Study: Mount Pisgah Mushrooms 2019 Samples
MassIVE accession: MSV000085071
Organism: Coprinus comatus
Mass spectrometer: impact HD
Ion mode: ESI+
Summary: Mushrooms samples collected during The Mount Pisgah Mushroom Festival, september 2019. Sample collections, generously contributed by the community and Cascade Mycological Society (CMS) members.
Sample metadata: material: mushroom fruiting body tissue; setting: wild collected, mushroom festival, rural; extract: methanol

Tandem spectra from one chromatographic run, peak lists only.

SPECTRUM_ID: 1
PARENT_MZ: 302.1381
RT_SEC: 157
70.0330 (3)
114.0281 (6)
116.0437 (5)
117.0318 (3)
125.0453 (3)
130.0400 (14)
132.0563 (36)
133.0600 (3)
142.0419 (8)
144.0568 (11)
159.0695 (100)
160.0721 (9)
170.0391 (20)
171.0501 (3)
172.0548 (3)
285.1103 (7)
//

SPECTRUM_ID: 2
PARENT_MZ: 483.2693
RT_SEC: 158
70.0338 (13)
86.0670 (17)
110.0441 (12)
116.0444 (21)
129.0782 (18)
136.0522 (20)
157.1115 (21)
185.1082 (15)
201.1044 (12)
207.0939 (12)
259.0934 (12)
277.1075 (26)
323.1141 (20)
355.1174 (20)
385.1323 (12)
401.1266 (100)
402.1278 (15)
421.1560 (13)
431.1382 (15)
449.1486 (22)
467.1602 (51)
468.2881 (12)
//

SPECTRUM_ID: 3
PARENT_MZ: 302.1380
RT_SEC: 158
70.0332 (4)
114.0282 (8)
116.0446 (6)
117.0304 (3)
125.0450 (3)
130.0399 (13)
132.0560 (38)
133.0594 (3)
142.0415 (9)
144.0576 (11)
159.0695 (100)
160.0724 (9)
170.0387 (22)
171.0516 (3)
172.0548 (3)
285.1104 (7)
//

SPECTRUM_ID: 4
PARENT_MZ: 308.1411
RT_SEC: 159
84.0129 (10)
84.0504 (13)
86.0653 (26)
105.0425 (18)
110.0443 (14)
120.0547 (100)
127.0085 (10)
129.0772 (16)
130.0406 (10)
132.0565 (10)
133.0793 (13)
137.0188 (16)
144.0575 (10)
151.0901 (14)
170.0400 (16)
178.0294 (14)
180.0804 (27)
193.1505 (13)
195.0700 (12)
216.0871 (11)
231.0982 (15)
238.1047 (19)
//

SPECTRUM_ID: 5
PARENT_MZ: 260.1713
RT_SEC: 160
84.9984 (100)
86.0018 (4)
99.0518 (3)
144.0786 (9)
201.0934 (17)
260.1709 (22)
//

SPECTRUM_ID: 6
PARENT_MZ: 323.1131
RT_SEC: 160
84.0507 (63)
85.0540 (3)
176.0126 (3)
194.0260 (7)
204.0469 (6)
206.0266 (13)
232.0805 (100)
233.0836 (14)
259.0930 (95)
260.0965 (11)
277.1047 (22)
323.1160 (3)
//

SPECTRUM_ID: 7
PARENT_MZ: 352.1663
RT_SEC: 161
70.0334 (2)
85.0583 (5)
86.0663 (3)
110.0094 (4)
131.0608 (2)
133.0402 (3)
147.0576 (3)
151.0527 (4)
175.0549 (8)
193.0672 (6)
195.1063 (16)
196.1093 (3)
203.0518 (9)
221.0635 (7)
250.0924 (4)
260.1499 (2)
306.1580 (100)
307.1618 (15)
308.1664 (2)
352.1691 (2)
//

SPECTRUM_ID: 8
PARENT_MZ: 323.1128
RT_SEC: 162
84.0507 (13)
91.0259 (3)
99.0156 (3)
117.0433 (3)
120.0559 (4)
137.0208 (3)
140.0456 (3)
143.0514 (4)
144.0572 (100)
145.0614 (10)
148.0524 (3)
158.0583 (3)
172.0739 (3)
178.0863 (3)
190.0877 (6)
206.0241 (3)
232.0799 (20)
233.0848 (3)
259.0928 (19)
260.0979 (3)
277.1019 (5)
321.1684 (4)
//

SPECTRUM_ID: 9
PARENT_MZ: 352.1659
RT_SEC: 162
70.0337 (3)
85.0585 (4)
86.0664 (3)
110.0098 (4)
111.0169 (2)
131.0612 (3)
133.0408 (3)
147.0566 (3)
151.0526 (4)
175.0539 (9)
193.0658 (6)
195.1066 (17)
203.0526 (9)
221.0633 (7)
250.0920 (4)
260.1513 (2)
306.1581 (100)
307.1608 (17)
308.1660 (3)
350.1954 (2)
352.1662 (4)
//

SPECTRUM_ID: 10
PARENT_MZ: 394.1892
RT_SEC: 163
84.0144 (3)
86.0669 (3)
105.0433 (5)
120.0542 (3)
124.0873 (4)
136.0500 (6)
152.0840 (8)
165.0332 (3)
180.0453 (7)
192.0461 (100)
193.0502 (14)
246.0977 (3)
248.1124 (51)
249.1157 (11)
262.1524 (9)
265.1404 (30)
266.1429 (5)
303.1581 (7)
331.1541 (31)
332.1603 (7)
376.1769 (4)
378.1822 (3)
//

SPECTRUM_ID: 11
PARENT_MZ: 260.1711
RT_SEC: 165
84.9983 (100)
86.0005 (3)
105.0426 (13)
129.0544 (2)
144.0567 (3)
144.0782 (11)
155.0603 (3)
201.0943 (8)
202.0975 (3)
238.1046 (2)
260.1710 (11)
//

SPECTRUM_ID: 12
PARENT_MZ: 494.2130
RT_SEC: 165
109.0747 (7)
115.9899 (19)
133.0768 (16)
143.9881 (18)
151.0891 (27)
152.0926 (4)
162.0003 (100)
163.0020 (8)
169.1015 (35)
170.1037 (4)
179.0282 (5)
227.0939 (14)
244.1200 (7)
245.0435 (4)
245.1053 (29)
246.1098 (5)
262.1330 (5)
348.1375 (14)
349.1398 (4)
365.1652 (13)
419.1776 (17)
494.2144 (4)
//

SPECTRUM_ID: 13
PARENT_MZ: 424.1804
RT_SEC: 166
70.0340 (5)
86.0660 (5)
110.0441 (7)
116.0441 (7)
120.0545 (6)
132.0564 (5)
136.0500 (8)
146.0343 (4)
148.0525 (16)
159.0700 (7)
166.0640 (4)
178.0299 (36)
183.1298 (6)
185.0775 (4)
194.0619 (6)
220.0798 (24)
221.0811 (7)
238.1004 (4)
250.0944 (5)
262.0696 (4)
264.1088 (22)
424.1805 (100)
//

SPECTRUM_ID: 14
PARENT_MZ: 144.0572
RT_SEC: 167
65.0052 (2)
77.0094 (4)
78.9663 (1)
89.0079 (4)
90.0163 (3)
91.0250 (20)
92.0272 (2)
95.0202 (1)
103.0254 (4)
105.0155 (2)
115.0274 (69)
116.0338 (12)
117.0323 (41)
118.0385 (7)
126.0204 (2)
127.0282 (11)
128.0244 (12)
129.0310 (3)
142.0412 (12)
144.0567 (100)
//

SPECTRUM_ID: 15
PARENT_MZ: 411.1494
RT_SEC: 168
86.0659 (2)
110.0432 (1)
120.0556 (2)
136.0514 (2)
144.0565 (1)
171.0348 (4)
184.0536 (3)
185.0749 (1)
238.1013 (1)
263.0892 (1)
264.0521 (2)
264.1091 (2)
281.0800 (25)
282.0830 (4)
283.0794 (1)
291.0644 (3)
299.0906 (3)
309.0750 (1)
337.0728 (5)
393.1385 (5)
394.1390 (1)
411.1492 (100)
//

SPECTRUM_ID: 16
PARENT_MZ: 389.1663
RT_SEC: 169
84.0505 (4)
86.0660 (9)
105.0401 (4)
116.0438 (6)
120.0563 (7)
127.0080 (5)
129.0776 (6)
130.0405 (6)
132.0561 (54)
133.0605 (5)
142.9920 (13)
159.0696 (6)
171.0263 (38)
173.1114 (4)
185.0809 (4)
188.0538 (14)
200.1066 (4)
238.1021 (5)
248.1128 (100)
249.1160 (9)
259.0967 (8)
266.1227 (4)
//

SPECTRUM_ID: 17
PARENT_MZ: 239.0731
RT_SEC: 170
83.0434 (5)
91.0234 (8)
93.0390 (12)
95.0222 (8)
105.0428 (6)
106.0458 (6)
108.0215 (6)
108.0547 (7)
111.0185 (5)
119.0596 (11)
130.0011 (5)
132.0559 (12)
134.0713 (7)
144.0647 (6)
145.0730 (5)
164.0410 (5)
169.0476 (5)
170.0525 (5)
195.0727 (6)
210.0366 (5)
237.1410 (5)
239.0736 (100)
//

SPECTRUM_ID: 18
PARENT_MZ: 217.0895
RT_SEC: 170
83.0185 (46)
87.0160 (5)
91.0247 (2)
99.0155 (15)
101.0319 (30)
103.0298 (2)
111.0175 (81)
112.0205 (7)
113.0323 (24)
127.0500 (12)
129.0288 (4)
137.0365 (7)
144.0547 (2)
155.0476 (100)
156.0519 (7)
171.0698 (3)
173.0594 (53)
174.0620 (3)
217.0907 (10)
//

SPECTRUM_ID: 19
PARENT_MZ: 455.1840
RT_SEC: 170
86.0676 (5)
110.0437 (4)
116.0448 (8)
129.0773 (4)
144.0566 (4)
154.0655 (3)
180.0794 (4)
184.0546 (4)
185.0775 (5)
201.1072 (3)
229.1024 (3)
229.1363 (4)
238.1009 (3)
239.0735 (100)
240.0755 (13)
241.0752 (4)
257.1140 (3)
349.1476 (3)
353.1404 (3)
412.1278 (9)
422.1649 (23)
423.1677 (7)
//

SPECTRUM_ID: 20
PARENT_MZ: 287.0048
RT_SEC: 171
92.0202 (18)
105.0423 (3)
108.0173 (24)
110.0323 (2)
117.0441 (5)
129.9921 (3)
142.0631 (6)
143.0495 (6)
144.0572 (100)
145.0603 (12)
155.9892 (14)
170.0406 (2)
285.1467 (5)
//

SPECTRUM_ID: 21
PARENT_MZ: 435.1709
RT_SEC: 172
84.0506 (10)
86.0661 (15)
110.0432 (9)
111.0170 (9)
116.0440 (15)
120.0551 (17)
136.0503 (12)
144.0574 (100)
145.0613 (17)
180.0447 (9)
180.0821 (13)
192.0469 (11)
194.0626 (9)
228.1072 (14)
254.0886 (13)
272.1003 (38)
286.1171 (16)
304.1242 (12)
306.0836 (14)
389.1608 (19)
403.1777 (21)
417.1931 (8)
//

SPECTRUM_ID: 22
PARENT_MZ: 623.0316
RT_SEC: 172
289.9293 (6)
309.9393 (4)
331.9457 (6)
351.9484 (6)
393.9626 (16)
413.9697 (10)
415.9667 (12)
455.9833 (14)
457.9750 (4)
475.9878 (18)
477.9867 (26)
540.0046 (79)
541.0085 (10)
558.0152 (25)
623.0311 (100)
//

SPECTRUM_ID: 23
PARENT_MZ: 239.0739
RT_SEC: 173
91.0256 (11)
103.0274 (13)
105.0417 (25)
107.0218 (7)
109.0555 (7)
119.0225 (8)
119.0640 (6)
120.0203 (7)
120.0545 (100)
121.0412 (8)
121.0574 (9)
130.9749 (12)
137.0410 (7)
151.0596 (9)
154.9901 (6)
169.0633 (7)
178.1015 (16)
206.1040 (6)
207.0834 (6)
211.1241 (7)
221.1496 (8)
239.0751 (12)
//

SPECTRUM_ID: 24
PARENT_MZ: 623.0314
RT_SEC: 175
289.9293 (4)
331.9467 (7)
351.9527 (5)
373.9548 (4)
393.9623 (18)
413.9731 (11)
415.9672 (9)
455.9829 (15)
457.9783 (5)
475.9890 (16)
477.9861 (28)
540.0032 (89)
541.0048 (10)
558.0165 (25)
623.0314 (100)
//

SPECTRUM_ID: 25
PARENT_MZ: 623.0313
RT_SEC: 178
289.9310 (6)
331.9437 (9)
351.9511 (8)
364.2123 (9)
373.9571 (5)
393.9624 (15)
413.9695 (13)
415.9666 (10)
455.9847 (15)
457.9788 (4)
475.9897 (18)
477.9861 (32)
540.0042 (90)
541.0075 (9)
558.0141 (34)
623.0322 (100)
//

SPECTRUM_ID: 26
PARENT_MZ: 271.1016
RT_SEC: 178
91.0250 (7)
105.0418 (8)
106.0454 (9)
109.0384 (6)
111.0180 (18)
123.0573 (5)
127.0079 (18)
130.0427 (16)
131.0573 (7)
134.0431 (7)
137.0360 (10)
143.0481 (9)
144.0574 (100)
145.0602 (13)
151.0524 (5)
153.0688 (5)
182.0630 (5)
183.0843 (6)
185.0760 (7)
186.0850 (5)
254.1012 (19)
271.1009 (35)
//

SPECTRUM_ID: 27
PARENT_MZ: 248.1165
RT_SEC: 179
67.0222 (4)
71.0540 (2)
75.9902 (4)
81.0395 (2)
88.9755 (14)
97.0723 (3)
99.0522 (4)
104.9733 (4)
107.0586 (4)
109.0737 (14)
122.0016 (5)
127.0863 (9)
159.0618 (100)
160.0645 (8)
161.0590 (4)
//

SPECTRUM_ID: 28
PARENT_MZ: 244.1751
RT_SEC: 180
71.0541 (3)
72.0492 (7)
81.0389 (3)
82.0349 (4)
84.0511 (100)
88.9754 (12)
91.0256 (4)
97.0729 (4)
99.0529 (5)
102.0628 (51)
105.0419 (4)
109.0368 (5)
109.0746 (11)
121.0746 (6)
127.0868 (6)
130.0397 (4)
130.0613 (53)
144.0594 (4)
159.0619 (43)
164.0862 (3)
188.0665 (3)
198.1659 (9)
//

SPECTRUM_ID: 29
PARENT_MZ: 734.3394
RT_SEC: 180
86.0663 (18)
120.0556 (54)
129.0772 (20)
133.0358 (10)
187.1240 (28)
215.1229 (16)
230.0798 (10)
231.0973 (29)
246.1279 (14)
249.1110 (11)
284.1183 (9)
360.1475 (9)
388.1439 (15)
456.2732 (22)
461.2049 (11)
471.1845 (100)
472.1827 (31)
489.1966 (41)
490.1932 (16)
556.2724 (10)
584.2766 (13)
585.2669 (14)
//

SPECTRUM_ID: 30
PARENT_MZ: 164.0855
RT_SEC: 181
77.0075 (16)
79.0234 (18)
84.9290 (5)
91.0248 (5)
95.0195 (8)
103.0270 (25)
104.0290 (4)
105.0165 (12)
105.0422 (100)
106.0456 (15)
119.0605 (3)
120.0550 (5)
144.0549 (2)
//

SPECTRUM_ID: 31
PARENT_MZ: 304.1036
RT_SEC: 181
84.0508 (13)
95.0569 (7)
103.0260 (6)
105.0422 (11)
109.0378 (7)
111.0181 (8)
120.0579 (10)
124.0495 (7)
127.0087 (9)
132.0041 (8)
137.0219 (7)
143.0532 (7)
144.0568 (63)
145.0622 (19)
159.0644 (7)
170.0375 (8)
170.0729 (8)
172.0773 (8)
178.0669 (7)
212.0913 (7)
216.0833 (9)
304.1042 (100)
//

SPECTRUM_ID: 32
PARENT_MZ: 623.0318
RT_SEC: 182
289.9306 (4)
331.9439 (8)
351.9514 (5)
393.9638 (17)
413.9699 (12)
415.9674 (11)
455.9840 (15)
475.9882 (18)
477.9848 (30)
478.9916 (4)
540.0038 (76)
541.0082 (10)
558.0156 (25)
623.0321 (100)
//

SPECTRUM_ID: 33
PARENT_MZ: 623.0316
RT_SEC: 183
125.9660 (4)
289.9320 (6)
331.9444 (9)
351.9525 (9)
353.9443 (4)
393.9636 (17)
413.9683 (8)
415.9662 (10)
455.9817 (15)
457.9783 (6)
475.9917 (15)
477.9856 (33)
540.0043 (76)
541.0084 (10)
558.0142 (29)
623.0323 (100)
//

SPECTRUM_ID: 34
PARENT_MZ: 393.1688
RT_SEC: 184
86.0663 (11)
95.0555 (3)
104.0788 (19)
105.0410 (3)
110.0424 (3)
120.0552 (4)
124.9744 (12)
125.9988 (15)
127.0063 (18)
137.0215 (100)
138.0251 (5)
144.0588 (6)
147.0948 (3)
166.0389 (3)
184.0533 (78)
185.0780 (61)
186.0828 (17)
230.0750 (3)
249.1263 (3)
347.1650 (7)
375.1569 (15)
376.1654 (4)
//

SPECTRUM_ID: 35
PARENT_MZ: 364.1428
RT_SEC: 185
105.0425 (5)
110.0429 (9)
120.0542 (5)
121.0375 (5)
127.0088 (6)
133.0010 (30)
137.0218 (6)
138.0348 (6)
144.0571 (15)
158.0928 (7)
184.0538 (7)
185.0768 (14)
203.0286 (5)
212.0688 (5)
220.0789 (21)
231.0470 (5)
245.0631 (85)
246.0681 (16)
253.0933 (27)
261.0604 (6)
320.1474 (6)
364.1416 (100)
//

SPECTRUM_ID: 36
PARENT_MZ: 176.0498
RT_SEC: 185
56.9295 (2)
77.0072 (2)
103.0264 (19)
105.0169 (4)
105.0425 (4)
106.9794 (2)
130.0400 (100)
131.0436 (11)
132.0510 (2)
134.0753 (3)
//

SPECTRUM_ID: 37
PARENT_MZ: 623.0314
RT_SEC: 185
269.9208 (4)
331.9435 (8)
342.1595 (7)
351.9511 (6)
364.1428 (5)
393.9631 (14)
413.9712 (11)
415.9629 (10)
455.9810 (14)
457.9801 (4)
475.9902 (17)
477.9853 (34)
478.9846 (5)
540.0035 (80)
541.0034 (9)
558.0153 (27)
623.0312 (100)
//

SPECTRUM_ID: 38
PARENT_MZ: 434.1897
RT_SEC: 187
75.9901 (8)
84.0143 (3)
99.0523 (5)
109.0740 (6)
115.9898 (5)
127.0866 (18)
129.0405 (4)
130.0241 (3)
142.0080 (3)
143.9874 (5)
159.0616 (100)
160.0645 (10)
161.0580 (4)
161.9999 (23)
179.0276 (21)
184.0960 (4)
187.0345 (3)
202.1074 (15)
233.0423 (8)
287.1290 (21)
288.1313 (3)
359.1547 (8)
//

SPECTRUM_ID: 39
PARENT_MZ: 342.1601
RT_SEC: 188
86.0660 (4)
103.0274 (6)
105.0418 (100)
106.0452 (6)
110.0091 (13)
127.0092 (5)
134.0725 (55)
135.0764 (3)
140.0467 (12)
144.0564 (4)
146.0939 (4)
151.0529 (5)
160.0522 (3)
171.1273 (5)
175.0567 (5)
203.0519 (8)
205.0299 (4)
221.0634 (4)
231.1089 (56)
232.1109 (6)
340.1774 (3)
342.1608 (45)
//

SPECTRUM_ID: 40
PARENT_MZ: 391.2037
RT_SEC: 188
86.0663 (8)
104.0788 (23)
120.0561 (3)
124.9739 (11)
126.0006 (3)
127.0073 (18)
138.0285 (2)
144.0567 (9)
153.0244 (3)
159.0700 (4)
184.0533 (100)
185.0787 (38)
186.0846 (13)
201.0554 (4)
230.0798 (3)
245.0810 (4)
347.1351 (2)
369.2132 (4)
389.1162 (7)
389.1365 (8)
389.1969 (4)
391.2046 (2)
//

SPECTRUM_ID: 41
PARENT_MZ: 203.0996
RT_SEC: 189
115.0290 (4)
117.0434 (10)
143.0492 (13)
144.0572 (100)
145.0600 (6)
155.0379 (6)
//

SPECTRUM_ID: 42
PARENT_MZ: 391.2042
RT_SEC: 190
86.0666 (21)
95.0289 (4)
104.0792 (25)
120.0546 (8)
124.9753 (6)
127.0075 (13)
130.0412 (5)
137.0212 (4)
144.0584 (10)
153.0267 (4)
160.0522 (4)
166.0396 (4)
184.0540 (100)
185.0779 (25)
186.0856 (18)
198.1049 (10)
199.1615 (5)
202.0674 (4)
219.0763 (4)
233.1487 (4)
369.2057 (4)
389.1181 (5)
//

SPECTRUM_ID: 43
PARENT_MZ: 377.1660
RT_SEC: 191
122.0007 (2)
143.0491 (3)
144.0572 (100)
159.0613 (11)
175.0547 (4)
185.0783 (14)
193.0674 (3)
203.0523 (8)
221.0637 (5)
238.0933 (2)
250.0925 (23)
//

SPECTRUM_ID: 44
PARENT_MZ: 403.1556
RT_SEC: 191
116.0456 (3)
120.0556 (5)
130.0620 (2)
132.0567 (3)
133.0014 (28)
144.0568 (7)
183.0663 (4)
184.0585 (3)
185.0815 (4)
198.0921 (3)
231.0466 (10)
245.0629 (58)
246.0656 (5)
248.1151 (7)
251.0747 (3)
284.1515 (4)
292.1048 (27)
293.1112 (3)
359.1635 (3)
401.1602 (3)
401.2076 (3)
403.1557 (100)
//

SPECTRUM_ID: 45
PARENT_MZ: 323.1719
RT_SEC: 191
105.0428 (12)
144.0573 (7)
176.0539 (5)
178.0306 (5)
178.1014 (5)
180.0456 (10)
185.0785 (5)
194.0600 (8)
208.1165 (5)
218.0618 (7)
220.0949 (9)
232.1172 (14)
250.1307 (12)
260.1135 (100)
261.1174 (16)
278.1277 (8)
288.1097 (20)
305.1589 (5)
306.1215 (41)
306.1976 (8)
321.1539 (7)
323.1679 (13)
//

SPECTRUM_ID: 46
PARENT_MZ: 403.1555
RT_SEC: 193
86.0684 (3)
111.0191 (3)
120.0558 (4)
130.0402 (3)
132.0554 (4)
133.0018 (18)
144.0583 (7)
151.0172 (3)
183.0714 (3)
184.0549 (3)
185.0819 (4)
195.0719 (3)
231.0461 (9)
245.0630 (66)
246.0653 (8)
248.1116 (4)
292.1061 (23)
293.1108 (9)
341.1301 (3)
359.1457 (6)
401.2156 (4)
403.1546 (100)
//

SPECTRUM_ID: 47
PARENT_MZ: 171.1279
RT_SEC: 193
72.0127 (100)
73.0071 (4)
79.0237 (5)
83.0555 (23)
87.9840 (3)
89.0409 (12)
98.9751 (4)
105.0427 (3)
121.9920 (4)
123.0507 (4)
150.9167 (3)
171.1288 (22)
//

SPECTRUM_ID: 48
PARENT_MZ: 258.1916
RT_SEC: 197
83.0194 (4)
86.0646 (4)
88.0097 (100)
95.0568 (4)
98.0671 (7)
98.9564 (3)
105.0404 (4)
109.0019 (4)
111.0170 (5)
116.0795 (15)
121.0730 (3)
127.0067 (6)
135.0988 (3)
136.9066 (4)
144.0589 (4)
144.0797 (11)
154.0665 (3)
163.0914 (4)
175.0936 (3)
200.1094 (4)
212.1848 (5)
216.0816 (3)
//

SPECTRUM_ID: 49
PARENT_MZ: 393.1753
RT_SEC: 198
95.0331 (6)
104.0786 (6)
125.9995 (5)
133.0441 (5)
144.0571 (35)
158.0730 (5)
161.0378 (5)
170.0596 (5)
175.0555 (7)
184.0696 (14)
185.0773 (30)
186.0874 (9)
193.0686 (5)
198.1032 (10)
203.0513 (26)
204.0580 (5)
221.0640 (20)
223.0768 (5)
232.0810 (4)
250.0919 (100)
251.0927 (16)
257.0550 (5)
//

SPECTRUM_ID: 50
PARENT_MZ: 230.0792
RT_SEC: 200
84.9284 (4)
86.0677 (4)
92.0288 (3)
94.0210 (3)
99.0852 (4)
99.9941 (8)
105.0416 (10)
118.9175 (3)
119.0467 (4)
122.9868 (3)
127.0074 (100)
128.0097 (6)
129.0464 (8)
133.0760 (5)
143.0030 (12)
155.0600 (4)
156.0561 (3)
186.0833 (6)
187.0677 (4)
193.0257 (3)
//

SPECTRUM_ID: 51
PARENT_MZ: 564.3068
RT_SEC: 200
120.0564 (8)
144.0578 (6)
148.9902 (6)
159.0670 (7)
164.9891 (13)
184.0524 (23)
186.0862 (7)
207.0599 (8)
333.1933 (9)
335.2088 (22)
459.2176 (16)
461.2378 (40)
462.2411 (14)
475.2197 (29)
476.2238 (8)
477.2343 (100)
478.2355 (30)
479.2346 (9)
505.2360 (8)
520.3117 (6)
562.2839 (12)
564.3054 (14)
//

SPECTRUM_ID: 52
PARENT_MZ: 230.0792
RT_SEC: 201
69.0260 (7)
81.0385 (3)
84.9290 (4)
85.9758 (6)
91.0252 (5)
94.0265 (5)
95.0318 (4)
99.9930 (11)
105.0437 (4)
109.0737 (4)
120.0559 (4)
125.0130 (4)
127.0071 (100)
128.0099 (4)
129.0034 (14)
143.0048 (10)
152.9881 (6)
155.0441 (4)
160.0445 (4)
168.0607 (6)
186.0869 (8)
211.0484 (4)
//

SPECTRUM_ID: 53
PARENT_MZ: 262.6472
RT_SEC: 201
81.0397 (12)
91.0245 (6)
93.0414 (9)
95.0571 (8)
105.0424 (8)
107.0581 (7)
109.0745 (7)
119.0594 (6)
120.0540 (9)
127.0072 (100)
128.0105 (10)
132.0199 (5)
133.0755 (5)
136.9067 (7)
161.1104 (5)
171.0022 (6)
185.0786 (6)
186.0860 (52)
205.0647 (6)
230.0779 (21)
249.1259 (10)
260.1853 (7)
//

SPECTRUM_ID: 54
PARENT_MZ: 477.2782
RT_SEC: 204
86.0677 (3)
105.0427 (5)
120.0541 (3)
126.0295 (3)
130.0253 (3)
144.0572 (4)
184.0544 (3)
186.0799 (3)
188.0725 (2)
225.0930 (27)
226.0985 (2)
241.0585 (3)
259.0717 (3)
267.1559 (2)
273.1266 (2)
275.1483 (100)
276.1515 (22)
277.0930 (3)
277.1534 (4)
278.1243 (4)
475.1804 (3)
475.2350 (3)
//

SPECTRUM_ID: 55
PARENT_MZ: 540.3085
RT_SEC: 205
127.0073 (25)
145.0193 (5)
153.0256 (7)
185.0783 (26)
186.0850 (11)
281.0768 (25)
282.0791 (4)
284.1139 (5)
293.1978 (6)
403.2345 (4)
419.2286 (13)
420.2337 (3)
421.2439 (10)
437.2408 (100)
438.2440 (33)
439.2421 (8)
478.3065 (7)
481.2316 (4)
496.3162 (58)
497.3186 (19)
498.3321 (49)
499.3352 (12)
//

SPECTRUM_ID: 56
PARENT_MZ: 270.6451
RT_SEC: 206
93.0416 (5)
95.0208 (4)
95.0561 (4)
105.0424 (4)
111.0272 (5)
127.0069 (100)
128.0100 (6)
129.0036 (4)
133.0779 (4)
151.0887 (28)
152.9883 (9)
159.0938 (4)
165.0256 (4)
165.1058 (4)
170.1068 (5)
171.0019 (25)
177.0274 (4)
177.1073 (6)
185.0783 (9)
186.0869 (63)
187.0891 (7)
230.0790 (35)
//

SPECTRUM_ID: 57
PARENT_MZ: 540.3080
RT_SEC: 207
127.0074 (17)
139.0870 (2)
145.0201 (4)
153.0254 (5)
185.0787 (7)
186.0861 (5)
239.1067 (3)
293.1990 (3)
419.2309 (9)
420.2332 (2)
421.2441 (4)
437.2414 (100)
438.2450 (29)
439.2416 (8)
453.2378 (4)
478.3052 (2)
481.2330 (4)
496.3168 (52)
497.3194 (18)
498.3300 (22)
499.3329 (5)
//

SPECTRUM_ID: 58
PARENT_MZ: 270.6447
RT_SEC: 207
93.0408 (6)
95.0576 (8)
105.0428 (6)
127.0071 (100)
133.0770 (6)
144.0568 (10)
147.0932 (7)
151.0889 (23)
152.9886 (14)
163.0902 (6)
165.0274 (6)
170.1064 (6)
171.0008 (36)
172.0045 (5)
185.0779 (15)
186.0860 (57)
209.0681 (8)
211.1132 (22)
227.0795 (12)
230.0794 (26)
245.0908 (21)
263.1027 (16)
//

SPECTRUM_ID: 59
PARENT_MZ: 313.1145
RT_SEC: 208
91.0249 (9)
105.0410 (6)
111.0188 (4)
124.0163 (5)
127.0083 (5)
133.0760 (5)
144.0567 (6)
149.0757 (4)
163.0278 (6)
209.0664 (32)
209.1150 (4)
210.0701 (5)
219.1563 (5)
227.0792 (74)
228.0821 (14)
243.0786 (4)
245.0907 (100)
246.0952 (13)
256.1189 (5)
263.1024 (74)
264.1054 (8)
311.1729 (5)
//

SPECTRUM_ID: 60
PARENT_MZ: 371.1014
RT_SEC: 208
86.0658 (21)
93.0387 (10)
105.0417 (12)
109.0737 (9)
127.0066 (32)
133.0004 (17)
144.0584 (32)
151.0506 (9)
184.0576 (10)
185.0224 (9)
186.0875 (14)
196.1133 (18)
198.0927 (11)
199.0916 (11)
210.0915 (9)
227.0773 (11)
245.0935 (20)
257.1095 (10)
263.1053 (20)
369.1825 (12)
369.2154 (30)
371.1021 (100)
//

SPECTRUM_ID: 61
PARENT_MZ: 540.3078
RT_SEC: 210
127.0077 (27)
139.0888 (6)
145.0195 (10)
185.0784 (19)
186.0845 (7)
193.1036 (3)
211.1134 (4)
293.1989 (11)
419.2319 (17)
435.2268 (4)
437.2418 (100)
438.2445 (33)
439.2473 (11)
453.2332 (4)
463.2280 (4)
478.3051 (7)
480.3230 (4)
481.2328 (9)
496.3175 (65)
497.3195 (21)
498.3288 (20)
499.3325 (4)
//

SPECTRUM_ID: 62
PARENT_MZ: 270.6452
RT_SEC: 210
95.0564 (8)
107.0218 (7)
107.0584 (7)
119.0586 (8)
127.0078 (100)
128.0081 (8)
144.0572 (52)
145.0596 (7)
151.0891 (21)
159.0940 (7)
163.0894 (6)
171.0009 (29)
176.0868 (20)
177.0272 (7)
185.0779 (20)
186.0865 (45)
187.0872 (9)
216.0856 (6)
223.1142 (13)
230.0770 (18)
249.1272 (12)
256.1191 (10)
//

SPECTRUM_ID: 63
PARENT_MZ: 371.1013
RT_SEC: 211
86.0659 (13)
105.0415 (26)
127.0064 (7)
133.0015 (20)
134.0348 (5)
134.0732 (5)
141.0518 (7)
144.0572 (15)
146.0952 (6)
150.0034 (5)
185.0770 (15)
186.1078 (23)
195.0414 (6)
195.0997 (5)
197.1130 (7)
210.1108 (16)
239.1560 (5)
260.0490 (7)
324.1967 (5)
369.1683 (5)
369.2176 (18)
371.1017 (100)
//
